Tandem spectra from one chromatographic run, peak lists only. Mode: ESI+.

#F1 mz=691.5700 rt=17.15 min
strong (>30%): 184.028 185.046
medium (5-30%): 186.040 673.535
weak (<5%): 672.586

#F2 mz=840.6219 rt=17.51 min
strong (>30%): 655.546 781.507 782.526
medium (5-30%): 502.311 654.856 657.415 737.381 780.329 797.061 810.654 820.675 822.633 823.553
weak (<5%): 751.401 788.554 804.715 805.591 808.548

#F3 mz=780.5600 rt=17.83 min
strong (>30%): 184.015 720.469 721.478
medium (5-30%): 596.435 597.454 600.564 618.532 719.645 762.631
weak (<5%): 184.965 639.620 763.483

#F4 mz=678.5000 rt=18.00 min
strong (>30%): 537.479
medium (5-30%): 535.472 536.476
weak (<5%): 95.085 109.101 209.190 210.194

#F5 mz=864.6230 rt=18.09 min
strong (>30%): 806.525 846.544
medium (5-30%): 520.511 521.559 522.455 540.386 805.798
weak (<5%): 539.495 847.613

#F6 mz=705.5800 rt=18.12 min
strong (>30%): 184.074
medium (5-30%): 185.077 186.078

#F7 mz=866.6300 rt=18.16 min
strong (>30%): 808.615 828.513
medium (5-30%): 807.526 829.526 848.702
weak (<5%): 806.624

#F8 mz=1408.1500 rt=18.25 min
strong (>30%): 703.655 704.584 886.656 887.650
medium (5-30%): 705.545 888.614
weak (<5%): 718.587

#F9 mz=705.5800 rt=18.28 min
strong (>30%): 184.074
medium (5-30%): 185.077 186.078
weak (<5%): 125.000

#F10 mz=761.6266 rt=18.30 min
strong (>30%): 183.990 462.884 599.547 610.059 622.599 633.777 702.600 732.322 743.485 744.392
medium (5-30%): 500.609 502.450 503.365 520.624 526.280 621.849 635.216 703.505

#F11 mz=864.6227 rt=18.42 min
strong (>30%): 733.431 806.442
medium (5-30%): 522.411 679.448 732.516 779.388 804.391 805.378 846.632
weak (<5%): 462.165 582.269 788.593 847.576

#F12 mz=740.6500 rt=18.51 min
strong (>30%): 183.981 710.716
medium (5-30%): 184.954 185.953 711.486 722.546
weak (<5%): 520.520 555.558 599.397

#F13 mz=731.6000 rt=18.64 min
strong (>30%): 184.012
medium (5-30%): 184.989 186.058 713.531

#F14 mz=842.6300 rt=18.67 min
strong (>30%): 784.565 804.530
medium (5-30%): 783.469 805.534
weak (<5%): 657.543

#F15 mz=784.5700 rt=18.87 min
strong (>30%): 184.030
medium (5-30%): 185.032 724.452
weak (<5%): 186.045

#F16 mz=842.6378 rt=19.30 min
strong (>30%): 783.427 784.546
medium (5-30%): 657.617 659.537 810.483
weak (<5%): 183.995 385.364 526.076

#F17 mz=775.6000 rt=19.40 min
strong (>30%): 716.437
medium (5-30%): 592.475 715.753

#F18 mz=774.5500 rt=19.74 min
strong (>30%): 385.196 390.192
medium (5-30%): 183.990 756.441
weak (<5%): 184.998

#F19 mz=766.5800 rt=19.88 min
strong (>30%): 184.001 625.490 706.456
medium (5-30%): 526.285 707.453
weak (<5%): 705.409

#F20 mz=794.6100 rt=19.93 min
strong (>30%): 184.010 735.459
medium (5-30%): 611.473 736.429
weak (<5%): 184.918 612.477

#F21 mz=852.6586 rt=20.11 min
strong (>30%): 464.339 711.574 735.591 792.345 793.503 794.558 795.427 822.644 834.710 835.519
medium (5-30%): 465.336 466.475 506.420 550.351 681.359 789.521 832.822 833.753

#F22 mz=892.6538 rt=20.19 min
strong (>30%): 834.482
medium (5-30%): 490.254 611.420 833.433
weak (<5%): 761.538 832.569

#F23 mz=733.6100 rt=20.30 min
strong (>30%): 183.997 185.014
medium (5-30%): 186.008 715.488

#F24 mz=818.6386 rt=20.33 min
strong (>30%): 760.512
medium (5-30%): 183.993 677.362 759.564
weak (<5%): 504.378 675.178 676.138 689.728 690.727 758.501

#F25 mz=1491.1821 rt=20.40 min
strong (>30%): 731.452 760.446 943.526
medium (5-30%): 774.552 942.912

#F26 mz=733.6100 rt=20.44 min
strong (>30%): 184.034
medium (5-30%): 185.060 186.046 715.565

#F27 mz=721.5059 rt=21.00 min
strong (>30%): 184.062 480.334 578.531 579.732 580.729 596.764 597.595 702.967 703.742 704.657
medium (5-30%): 280.315 283.308 343.214 438.320 546.606 622.980 666.002 691.607

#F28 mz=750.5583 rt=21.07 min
strong (>30%): 146.982 184.074 495.265 551.330 607.392 626.521
medium (5-30%): 185.077 361.274 387.289 603.533 604.539 625.516 663.456
weak (<5%): 95.085 147.986 186.079 390.280 439.205

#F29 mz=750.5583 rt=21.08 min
strong (>30%): 625.506 626.482 663.387
medium (5-30%): 184.005 364.210 390.237 607.322
weak (<5%): 387.316

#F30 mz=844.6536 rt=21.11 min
strong (>30%): 786.526
medium (5-30%): 184.084 659.628 785.531 812.337
weak (<5%): 526.250 703.550 784.515

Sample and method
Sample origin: Homo sapiens
Instrument: LTQ Velos ETD
Study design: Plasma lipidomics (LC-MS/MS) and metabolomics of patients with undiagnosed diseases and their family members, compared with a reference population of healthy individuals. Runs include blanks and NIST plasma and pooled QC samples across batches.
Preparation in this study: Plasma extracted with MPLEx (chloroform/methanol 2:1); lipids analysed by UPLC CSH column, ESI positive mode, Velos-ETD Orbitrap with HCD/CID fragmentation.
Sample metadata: method: LC-MS/MS lipidomics, positive mode; clinical group: undiagnosed disease network participant (proband or relative); material: blood plasma
Project: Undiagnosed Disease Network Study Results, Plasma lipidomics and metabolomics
